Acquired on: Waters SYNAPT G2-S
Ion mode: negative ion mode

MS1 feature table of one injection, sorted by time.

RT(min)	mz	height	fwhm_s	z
2.27	418.172	2.8e2	16	-
2.27	120.045	2.5e2	8	-
2.28	222.080	4.2e3	4	-
2.28	179.035	4.0e3	7	-
2.28	380.060	3.2e3	13	1
2.28	446.991	2.6e3	8	1
2.28	211.061	2.1e3	6	-
2.28	481.998	1.2e3	10	-
2.28	335.132	8.2e2	7	-
2.28	377.142	8.0e2	11	-
2.28	593.067	7.2e2	10	-
2.28	261.124	6.9e2	3	-
2.28	496.975	6.1e2	10	-
2.28	648.189	5.9e2	9	-
2.28	334.132	5.3e2	4	-
2.28	229.017	5.1e2	17	-
2.28	245.183	4.9e2	6	-
2.28	361.149	4.1e2	5	-
2.28	507.995	2.9e2	6	-
2.30	250.071	3.4e3	6	-
2.30	628.162	1.1e3	3	-
2.30	207.067	6.1e2	5	-
2.30	289.001	5.6e2	6	-
2.30	239.057	5.4e2	4	-
2.30	136.049	4.1e2	6	-
2.30	167.071	4.0e2	22	-
2.32	203.001	2.2e3	7	-
2.32	378.156	2.0e3	6	1
2.32	318.101	1.7e3	3	-
2.32	227.128	1.6e3	4	-
2.32	197.046	1.3e3	3	-
2.32	669.159	1.2e3	3	-
2.32	248.095	1.1e3	6	-
2.32	228.124	1.0e3	3	-
2.32	270.007	9.9e2	20	-
2.32	509.035	8.5e2	5	-
2.32	510.009	6.2e2	12	-
2.32	614.186	5.1e2	4	-
2.32	274.986	3.2e2	17	-
2.33	273.091	4.1e3	4	-
